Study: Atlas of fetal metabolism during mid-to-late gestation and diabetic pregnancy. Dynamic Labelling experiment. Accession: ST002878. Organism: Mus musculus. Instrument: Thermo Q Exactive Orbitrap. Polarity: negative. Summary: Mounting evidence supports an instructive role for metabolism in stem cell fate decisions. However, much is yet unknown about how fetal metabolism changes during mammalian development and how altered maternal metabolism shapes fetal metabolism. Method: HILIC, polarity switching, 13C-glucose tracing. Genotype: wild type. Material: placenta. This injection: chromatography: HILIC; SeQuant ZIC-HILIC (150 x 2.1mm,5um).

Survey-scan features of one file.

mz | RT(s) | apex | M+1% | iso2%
82.973 | 1529 | 6.2e4 | - | -
79.955 | 1529 | 3.3e4 | - | -
873.708 | 1529 | 2.0e4 | - | -
735.865 | 1529 | 1.2e4 | - | -
262.144 | 1529 | 1.1e4 | - | -
145.050 | 1533 | 2.5e4 | - | -
91.637 | 1533 | 1.8e4 | - | -
253.085 | 1533 | 1.3e4 | - | -
345.899 | 1533 | 1.1e4 | - | -
125.095 | 1533 | 1.0e4 | - | -
100.924 | 1536 | 1.4e4 | - | -
172.141 | 1536 | 1.3e4 | - | -
505.845 | 1536 | 1.1e4 | - | -
100.981 | 1539 | 1.2e4 | - | -
281.149 | 1539 | 8.5e3 | - | -
140.971 | 1543 | 1.6e4 | - | -
330.170 | 1543 | 1.3e4 | - | -
315.053 | 1543 | 1.3e4 | - | -
223.107 | 1543 | 1.3e4 | - | -
168.971 | 1543 | 1.1e4 | - | -
158.987 | 1546 | 1.3e4 | - | -
789.734 | 1546 | 1.3e4 | - | -
228.940 | 1553 | 4.9e4 | - | -
79.955 | 1553 | 3.3e4 | - | -
294.920 | 1553 | 2.0e4 | - | -
159.101 | 1553 | 1.1e4 | - | -
82.973 | 1557 | 6.6e4 | - | -
860.377 | 1557 | 2.5e4 | - | -
408.853 | 1557 | 1.7e4 | - | -
91.637 | 1560 | 1.9e4 | - | -
334.915 | 1563 | 2.1e4 | - | -
228.946 | 1563 | 1.9e4 | - | -
162.968 | 1563 | 1.4e4 | - | -
101.979 | 1563 | 1.4e4 | - | -
150.961 | 1563 | 8.1e3 | - | -
242.175 | 1567 | 1.9e4 | - | -
248.972 | 1567 | 1.1e4 | - | -
313.013 | 1567 | 1.1e4 | - | -
96.991 | 1567 | 1.0e4 | - | -
73.976 | 1567 | 9.1e3 | - | -
79.863 | 1570 | 1.5e4 | - | -
683.770 | 1570 | 1.5e4 | - | -
461.158 | 1570 | 1.3e4 | - | -
167.959 | 1570 | 1.3e4 | - | -
628.767 | 1570 | 9.8e3 | - | -
228.203 | 1574 | 1.7e4 | - | -
103.411 | 1574 | 1.3e4 | - | -
185.044 | 1574 | 1.1e4 | - | -
185.974 | 1574 | 1.1e4 | - | -
760.752 | 1574 | 1.0e4 | - | -
838.720 | 1577 | 1.3e4 | - | -
886.258 | 1577 | 1.2e4 | - | -
522.804 | 1577 | 9.8e3 | - | -
169.122 | 1581 | 1.3e4 | - | -
149.059 | 1581 | 1.1e4 | - | -
210.112 | 1581 | 1.1e4 | - | -
895.698 | 1584 | 1.8e4 | - | -
874.042 | 1584 | 1.5e4 | - | -
259.105 | 1584 | 1.3e4 | - | -
378.984 | 1584 | 1.1e4 | - | -
79.863 | 1587 | 1.4e4 | - | -
944.350 | 1587 | 1.2e4 | - | -
70.311 | 1587 | 1.1e4 | - | -
173.117 | 1587 | 1.0e4 | - | -
838.387 | 1590 | 1.7e4 | - | -
156.953 | 1590 | 1.5e4 | - | -
91.637 | 1594 | 2.0e4 | - | -
984.168 | 1594 | 2.0e4 | - | -
789.735 | 1594 | 1.7e4 | - | -
96.991 | 1594 | 1.2e4 | - | -
162.951 | 1597 | 4.5e4 | - | -
145.050 | 1597 | 2.4e4 | - | -
661.445 | 1597 | 1.5e4 | - | -
122.961 | 1601 | 3.7e4 | - | -
754.413 | 1601 | 2.1e4 | - | -
648.114 | 1601 | 1.7e4 | - | -
213.148 | 1601 | 1.5e4 | - | -
97.039 | 1601 | 1.1e4 | - | -
138.066 | 1604 | 1.5e4 | - | -
173.044 | 1604 | 1.4e4 | - | -
179.055 | 1604 | 1.3e4 | - | -
351.191 | 1604 | 1.2e4 | - | -
735.866 | 1604 | 1.2e4 | - | -
150.000 | 1604 | 1.2e4 | - | -
72.008 | 1608 | 1.4e4 | - | -
144.055 | 1608 | 1.3e4 | - | -
825.389 | 1608 | 1.2e4 | - | -
269.957 | 1608 | 1.1e4 | - | -
206.958 | 1611 | 1.7e4 | - | -
869.214 | 1611 | 1.6e4 | - | -
461.158 | 1611 | 1.2e4 | - | -
117.927 | 1611 | 1.1e4 | - | -
330.170 | 1611 | 1.1e4 | - | -
334.868 | 1611 | 1.0e4 | - | -
100.987 | 1614 | 1.3e4 | - | -
91.637 | 1618 | 2.0e4 | - | -
979.338 | 1618 | 2.0e4 | - | -
236.947 | 1618 | 1.5e4 | - | -
169.085 | 1621 | 1.5e4 | - | -
540.817 | 1621 | 1.3e4 | - | -
83.724 | 1621 | 1.0e4 | - | -
294.920 | 1628 | 2.4e4 | - | -
166.060 | 1631 | 2.0e4 | - | -
188.949 | 1631 | 1.6e4 | - | -
228.912 | 1631 | 1.5e4 | - | -
227.091 | 1631 | 1.4e4 | - | -
384.891 | 1631 | 1.3e4 | - | -
120.971 | 1631 | 1.2e4 | - | -
909.030 | 1635 | 2.1e4 | - | -
183.101 | 1635 | 1.5e4 | - | -
108.020 | 1635 | 1.4e4 | - | -
208.096 | 1635 | 1.4e4 | - | -
223.107 | 1635 | 1.3e4 | - | -
253.216 | 1635 | 1.2e4 | - | -
378.884 | 1635 | 1.2e4 | - | -
147.066 | 1635 | 1.2e4 | - | -
84.989 | 1635 | 1.1e4 | - | -
860.377 | 1638 | 2.5e4 | - | -
562.796 | 1638 | 1.1e4 | - | -
162.952 | 1641 | 5.0e4 | - | -
228.946 | 1641 | 2.6e4 | - | -
869.214 | 1645 | 1.5e4 | - | -
490.854 | 1645 | 1.2e4 | - | -
210.112 | 1645 | 1.1e4 | - | -
219.112 | 1648 | 1.4e4 | - | -
375.867 | 1648 | 1.4e4 | - | -
155.089 | 1648 | 9.4e3 | - | -
79.955 | 1652 | 3.1e4 | - | -
400.887 | 1655 | 1.9e4 | - | -
131.035 | 1655 | 1.4e4 | - | -
